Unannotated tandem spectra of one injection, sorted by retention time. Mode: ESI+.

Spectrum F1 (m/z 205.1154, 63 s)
strong (>30%): 146.079 144.098 143.091 118.086 117.080 115.076
medium (5-30%): 188.090 170.078 159.110 142.084 132.100 130.084 119.089 91.077
weak (<5%): 155.078 147.082 116.078 103.078

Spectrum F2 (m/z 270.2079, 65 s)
strong (>30%): 211.158 183.165
medium (5-30%): 270.204 212.161 184.162 166.140 141.119 138.146 98.083

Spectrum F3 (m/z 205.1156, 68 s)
strong (>30%): 146.079 143.091 142.084 118.087 115.076
medium (5-30%): 188.085 170.077 159.110 144.098 132.100 130.085 119.089 117.081 116.078 91.078
weak (<5%): 155.077 147.082 145.099

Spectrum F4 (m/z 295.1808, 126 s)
strong (>30%): 136.095 119.070
medium (5-30%): 137.098 91.076
weak (<5%): 120.097 118.085 92.078

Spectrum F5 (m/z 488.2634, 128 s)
strong (>30%): 357.219 342.190 260.171 244.140 229.114 211.157 201.120 183.164 147.095 104.074
medium (5-30%): 358.223 343.194 341.190 294.191 217.147 181.110 130.069 120.101

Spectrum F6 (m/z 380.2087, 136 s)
strong (>30%): 315.188 272.147
medium (5-30%): 376.194 375.187 316.188 273.149 255.122 227.127 213.103 200.166 130.071
weak (<5%): 377.185 358.162 256.131 195.094 183.148 157.130 112.109

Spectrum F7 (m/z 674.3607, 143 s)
strong (>30%): 244.143
medium (5-30%): 504.248 261.136 245.144 233.142 147.095
weak (<5%): 407.198 268.176 234.145 227.117

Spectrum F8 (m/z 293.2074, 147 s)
strong (>30%): 202.123 145.068
medium (5-30%): 228.136 204.123 203.128 123.139 102.112
weak (<5%): 284.195 226.130 128.126 99.066

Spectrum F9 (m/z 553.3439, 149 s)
strong (>30%): 244.143
medium (5-30%): 245.144 227.117 211.159 183.166 147.096
weak (<5%): 343.206 310.222 292.214 212.161 197.144 169.151

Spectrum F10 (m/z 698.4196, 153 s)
strong (>30%): 318.175 312.201 217.133 211.158 183.165
medium (5-30%): 529.308 528.303 482.296 383.235 365.222 319.178 313.203 294.191 268.176 218.134 215.152 212.158 199.123

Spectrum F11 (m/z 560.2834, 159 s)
strong (>30%): 245.126
medium (5-30%): 392.189 246.129 217.147 169.114 141.121 120.101
weak (<5%): 316.173 298.161 244.142 227.119 171.092 129.120

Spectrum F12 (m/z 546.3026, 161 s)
strong (>30%): 261.137 233.142
medium (5-30%): 376.197 279.145 268.177 262.138 234.145 171.122 143.133 136.095 116.092
weak (<5%): 377.195 286.187 280.149 269.180 244.144 155.101 129.123

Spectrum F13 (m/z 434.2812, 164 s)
strong (>30%): 244.142 216.147 147.095 129.122
medium (5-30%): 428.290 353.226 315.212 297.202 270.191 256.178 254.162 253.168 245.146 227.119 217.145 202.122 169.145 130.069

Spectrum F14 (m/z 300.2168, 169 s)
strong (>30%): 216.137 202.122 145.067 102.112
medium (5-30%): 284.199 228.136 217.135 203.125 193.154 159.083 128.125 123.138 115.060 99.066
weak (<5%): 242.150 146.069 120.103

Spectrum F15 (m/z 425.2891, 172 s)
strong (>30%): 211.158 197.142 183.164 169.149
medium (5-30%): 312.198 310.221 226.130 215.152 212.160 198.142 184.167 170.157 129.118 116.090
weak (<5%): 263.151

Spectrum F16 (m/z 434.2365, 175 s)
strong (>30%): 263.149 226.133 176.135 129.123 110.093
medium (5-30%): 355.167 337.162 302.161 289.167 251.165 244.142 235.136 234.138 221.154 207.162 202.124 166.080 120.101

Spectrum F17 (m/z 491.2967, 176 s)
strong (>30%): 229.169
medium (5-30%): 245.141 235.156 230.170 136.095
weak (<5%): 246.143 236.160 183.165 120.100

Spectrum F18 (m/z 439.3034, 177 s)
strong (>30%): 326.216 229.168
medium (5-30%): 327.220 230.170 211.158 183.165
weak (<5%): 212.160 195.129 184.169 126.075 98.082

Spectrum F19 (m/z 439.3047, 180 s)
strong (>30%): 326.216 229.168 183.165
medium (5-30%): 327.220 230.170 211.158
weak (<5%): 212.160 195.127 184.169 126.075 116.091 98.082

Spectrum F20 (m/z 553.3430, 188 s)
strong (>30%): 326.215 229.168
medium (5-30%): 327.220 230.171 228.146 200.154 195.128
weak (<5%): 328.221 325.196 211.155 201.152 183.135 155.134 120.100

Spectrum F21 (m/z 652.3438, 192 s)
strong (>30%): 279.145 211.158
medium (5-30%): 442.197 374.215 280.147 261.137 233.143 229.167 183.166 136.094
weak (<5%): 375.213 244.141 235.150 234.148 212.157 155.099 129.121

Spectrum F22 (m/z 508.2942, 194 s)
strong (>30%): 337.231 244.179 229.169 217.147 183.166 136.096
medium (5-30%): 365.225 338.236 304.704 261.136 252.147 249.173 245.149 233.140 230.172 226.164 155.101 120.103

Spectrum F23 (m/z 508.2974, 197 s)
strong (>30%): 365.226 337.231 252.146 244.177 217.148 183.166 155.100 136.094
medium (5-30%): 484.296 338.233 261.136 245.145 240.182 233.141 226.166 147.129 127.107 120.102

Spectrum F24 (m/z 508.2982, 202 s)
strong (>30%): 365.225 337.232 252.146 244.178 217.147 183.165 155.099 136.095
medium (5-30%): 484.295 338.233 304.703 261.137 245.149 240.184 233.141 226.167 147.131 120.101

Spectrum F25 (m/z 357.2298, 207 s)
strong (>30%): 216.136 202.121 159.082 143.112
medium (5-30%): 324.224 245.161 242.151 228.137 227.152 217.141 203.126 145.069 123.136 115.062 102.113 99.065
weak (<5%): 298.212 156.119

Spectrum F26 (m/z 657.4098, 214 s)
strong (>30%): 360.197 263.150
medium (5-30%): 361.201 264.154 199.158 171.166
weak (<5%): 459.262 362.206 298.220 296.204 280.211 197.144 195.125

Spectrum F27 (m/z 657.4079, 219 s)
strong (>30%): 360.198 263.150
medium (5-30%): 361.203 264.154 199.159 171.165
weak (<5%): 459.262 395.267 362.203 298.220 296.203 197.143 195.127

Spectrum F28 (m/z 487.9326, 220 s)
strong (>30%): 245.140 240.148 227.117 226.167 217.147 169.151 129.122 116.092
medium (5-30%): 389.204 371.195 258.158 241.135 215.136 213.137 201.124 197.141 136.093 120.101

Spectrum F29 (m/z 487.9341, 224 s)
strong (>30%): 389.202 245.140 240.147 227.118 226.167 217.147 169.150 129.123 116.092
medium (5-30%): 371.197 361.225 326.182 261.108 258.156 233.116 197.143 136.095 120.102

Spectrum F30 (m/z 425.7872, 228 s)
strong (>30%): 397.250 298.186 296.205 284.694 263.148 202.122 199.124 197.143 171.131 169.149
medium (5-30%): 379.237 369.256 360.196 299.191 285.194 280.177 245.160 184.150

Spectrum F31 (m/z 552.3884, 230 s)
strong (>30%): 229.169 211.159
medium (5-30%): 324.236 230.170 212.162 183.166
weak (<5%): 439.298 421.285 342.245 306.228 184.168

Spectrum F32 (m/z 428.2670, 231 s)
strong (>30%): 397.252 298.189 296.207 284.696 263.152 199.125 197.146 169.150
medium (5-30%): 398.256 369.257 360.193 299.191 285.193 280.181 264.157 202.123 184.148 171.132

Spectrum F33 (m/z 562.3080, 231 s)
strong (>30%): 263.151 226.165
medium (5-30%): 537.298 536.288 489.242 389.226 373.229 326.181 264.154 245.140 217.146 209.106 197.141 181.112 169.151 136.097 129.122 120.101

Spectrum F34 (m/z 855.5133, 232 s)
strong (>30%): 397.248 360.197
medium (5-30%): 497.316 496.315 478.304 468.319 398.249 369.254 361.201 341.188 298.188 296.206 263.151 199.124 197.142
weak (<5%): 299.193 264.153 169.150

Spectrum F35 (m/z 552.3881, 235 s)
strong (>30%): 229.168 211.158
medium (5-30%): 324.236 230.172 212.161 183.165
weak (<5%): 439.296 421.286 342.245 325.236 306.228 184.168

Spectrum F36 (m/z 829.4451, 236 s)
strong (>30%): 341.190 244.141
medium (5-30%): 673.337 645.345 531.260 526.269 434.208 406.212 395.234 342.194 323.181 245.145 226.132 209.106 115.108
weak (<5%): 436.252 435.211 198.137

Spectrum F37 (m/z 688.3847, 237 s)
strong (>30%): 437.205 409.214 338.143 169.149
medium (5-30%): 573.322 438.208 410.229 385.229 367.241 339.146 310.220 263.145 241.094 229.165 197.142 170.153 155.102 116.092

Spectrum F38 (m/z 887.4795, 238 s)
strong (>30%): 480.283 365.224 337.232
medium (5-30%): 772.398 627.343 481.289 366.230 268.178 263.151 261.136 252.143 245.137 233.141 217.147 211.157 183.164 155.101 120.101

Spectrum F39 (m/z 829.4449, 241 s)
strong (>30%): 341.190 244.142
medium (5-30%): 674.341 673.339 645.344 531.259 526.272 435.211 434.207 406.211 395.233 342.193 323.182 263.149 245.143 226.131 209.107 115.108

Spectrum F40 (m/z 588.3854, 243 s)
strong (>30%): 263.150 245.141 211.159 183.166
medium (5-30%): 359.224 358.220 324.232 306.221 264.151 246.142 231.179 217.147 212.160 199.195 184.166 120.101
weak (<5%): 443.301 441.309

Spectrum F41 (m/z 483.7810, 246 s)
strong (>30%): 409.216 395.271 360.200 296.206 263.150 197.144 169.151
medium (5-30%): 393.257 381.219 367.278 361.201 310.149 297.210 294.190 292.139 266.124 264.154 140.090

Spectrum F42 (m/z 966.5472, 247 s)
strong (>30%): 360.199
medium (5-30%): 508.279 409.213 381.220 361.202 263.151
weak (<5%): 607.346 509.283 480.285 410.215 362.204 310.150 264.153 169.150

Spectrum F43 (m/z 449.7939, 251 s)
strong (>30%): 430.262 413.235 214.146
medium (5-30%): 441.227 432.262 431.264 414.240 311.195 231.185 217.148 197.118 183.165 169.127 142.119 112.108
weak (<5%): 442.248 274.170 245.142

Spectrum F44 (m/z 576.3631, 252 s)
strong (>30%): 405.235 404.734 391.238 390.737 342.212
medium (5-30%): 410.255 405.737 391.740 356.209 342.712 331.203 317.208 313.702 254.165 231.183 211.156 183.164 155.099

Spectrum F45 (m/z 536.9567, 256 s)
strong (>30%): 263.150 226.167 217.146 129.122
medium (5-30%): 389.203 371.191 361.226 326.178 264.153 258.155 245.140 240.146 215.136 213.137 197.143 169.149 136.095 120.102

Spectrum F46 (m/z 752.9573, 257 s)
strong (>30%): 360.198 263.150
medium (5-30%): 638.351 361.201 308.206 264.152 211.158
weak (<5%): 751.435 639.347 537.305 424.754 409.246 362.205 296.205 197.142 195.127 183.164 169.150

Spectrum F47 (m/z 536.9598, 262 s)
strong (>30%): 263.151 226.168 217.147 129.122
medium (5-30%): 389.208 371.191 326.177 264.155 258.158 245.139 240.149 227.169 213.136 197.142 195.127 169.151 136.096 120.102

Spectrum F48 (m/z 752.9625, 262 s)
strong (>30%): 360.198 263.150
medium (5-30%): 361.201 264.153
weak (<5%): 751.436 638.351 537.305 409.249 362.209 308.206 296.207 211.158 197.144 195.126 183.164

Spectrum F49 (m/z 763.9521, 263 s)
strong (>30%): 360.199 263.150
medium (5-30%): 708.405 707.898 707.391 382.182 361.202 308.207 264.156 211.157 183.166
weak (<5%): 708.907 537.298 527.802 362.206 213.135 212.158 126.076

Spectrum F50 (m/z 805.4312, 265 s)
strong (>30%): 263.151
medium (5-30%): 633.313 588.304 389.196 374.178 371.186 361.199 360.199 326.180 264.154 258.156 245.140 240.146 226.166 197.144 166.105 129.121

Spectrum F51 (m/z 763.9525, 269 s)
strong (>30%): 360.198 263.149
medium (5-30%): 708.399 707.904 707.391 362.206 361.202 264.153 229.167 211.160 183.164

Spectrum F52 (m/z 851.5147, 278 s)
strong (>30%): 437.205 409.212 338.141 231.182 211.158 169.150
medium (5-30%): 683.395 607.309 550.287 461.272 441.310 438.208 410.219 339.145 324.235 197.142 183.164 170.153

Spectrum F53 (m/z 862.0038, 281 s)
strong (>30%): 754.884 649.814 500.291 441.310 437.206 409.214 338.143 231.183 211.159 183.164 169.150
medium (5-30%): 812.451 755.389 741.392 740.886 650.318 550.286 438.207

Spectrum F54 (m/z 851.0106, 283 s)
strong (>30%): 437.207 409.213 338.142 231.183 169.150
medium (5-30%): 607.306 550.287 518.310 461.270 442.312 441.309 438.209 410.218 339.143 324.233 211.158 197.143 183.163

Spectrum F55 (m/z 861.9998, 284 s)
strong (>30%): 861.988 437.207
medium (5-30%): 812.452 741.950 649.824 550.286 463.293 449.241 441.309 438.213 409.212 338.143 324.241 231.182 211.158 197.146 183.163 169.152

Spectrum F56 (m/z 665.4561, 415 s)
strong (>30%): 279.113 251.082 223.089
medium (5-30%): 280.114 252.085 233.072 224.092 195.097
weak (<5%): 347.134 269.090 167.102

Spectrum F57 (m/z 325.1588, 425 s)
strong (>30%): 233.074 223.089 205.081 195.095 179.099 178.093 167.102
medium (5-30%): 251.118 224.091 206.084 196.100 194.087 180.103 177.087 168.106 166.092 165.088 152.080

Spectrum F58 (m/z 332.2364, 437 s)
strong (>30%): 315.223 314.222 286.226
medium (5-30%): 287.230 271.203 270.198 258.165
weak (<5%): 316.225 298.189 245.191 244.181 230.165 202.117

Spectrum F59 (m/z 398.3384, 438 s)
strong (>30%): 352.328 184.149
medium (5-30%): 353.330 138.147
weak (<5%): 212.144 166.140

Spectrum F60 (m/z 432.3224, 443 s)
strong (>30%): 387.313 386.311 218.131
medium (5-30%): 388.321 246.123 219.136 200.122 172.129
weak (<5%): 264.137 173.134

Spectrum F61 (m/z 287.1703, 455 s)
strong (>30%): 180.097
medium (5-30%): 198.130 181.102
weak (<5%): 271.134 197.120 195.109 182.106

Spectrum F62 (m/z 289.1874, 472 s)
strong (>30%): 198.130
medium (5-30%): 199.132 197.122 183.118 182.111 180.098
weak (<5%): 181.103 167.091 106.088

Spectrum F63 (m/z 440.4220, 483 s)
strong (>30%): 340.328 283.272
medium (5-30%): 341.331 300.298 284.277
weak (<5%): 342.338 301.303 102.113

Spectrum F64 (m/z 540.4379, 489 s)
strong (>30%): 340.328
medium (5-30%): 341.331 284.275 283.272
weak (<5%): 366.343 342.336 300.299 123.138 102.113

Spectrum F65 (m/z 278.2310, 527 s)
strong (>30%): 166.103 151.081
medium (5-30%): 167.104 152.085 150.072 134.080
weak (<5%): 107.096

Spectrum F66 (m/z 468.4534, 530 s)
strong (>30%): 368.358 311.304
medium (5-30%): 369.363 328.329 312.307
weak (<5%): 370.365 329.335 102.113

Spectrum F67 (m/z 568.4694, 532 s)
strong (>30%): 368.359 311.304
medium (5-30%): 568.461 394.374 369.363 312.307 123.139 102.113
weak (<5%): 370.363 328.328

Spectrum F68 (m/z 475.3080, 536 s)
strong (>30%): 363.178 307.118 251.059
medium (5-30%): 364.181 308.122 252.062
weak (<5%): 365.184 269.069 253.065 175.031

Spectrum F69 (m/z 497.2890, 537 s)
strong (>30%): 497.282 441.216
medium (5-30%): 442.229
weak (<5%): 443.223

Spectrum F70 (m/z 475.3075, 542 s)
strong (>30%): 363.178 307.119 251.059
medium (5-30%): 364.181 308.124 252.062
weak (<5%): 419.244 365.184 269.062

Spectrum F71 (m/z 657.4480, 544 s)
strong (>30%): 323.193 267.133 259.180
medium (5-30%): 528.304 527.297 471.240 415.176 324.199 268.136 260.183 219.185 203.120 163.128 119.105
weak (<5%): 325.204

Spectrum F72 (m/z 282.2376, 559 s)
strong (>30%): 211.149 134.116
medium (5-30%): 212.148 210.140 135.119

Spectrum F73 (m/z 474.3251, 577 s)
strong (>30%): 362.196 306.134
medium (5-30%): 418.250 363.197 307.136 250.073
weak (<5%): 419.255 251.071 174.048

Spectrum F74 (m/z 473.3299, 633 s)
strong (>30%): 347.184 291.123
medium (5-30%): 403.242 361.200 235.064

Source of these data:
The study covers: Xanthomonas retroflexus, Paenibacillus amylolyticus
Acquired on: microTOF LC
Preparation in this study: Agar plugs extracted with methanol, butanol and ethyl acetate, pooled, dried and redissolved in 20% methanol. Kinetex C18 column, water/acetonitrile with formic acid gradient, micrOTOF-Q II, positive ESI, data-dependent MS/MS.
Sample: medium: 50% tryptic soy agar; time: 24 h; extract: pooled methanol, butanol and ethyl acetate
Title: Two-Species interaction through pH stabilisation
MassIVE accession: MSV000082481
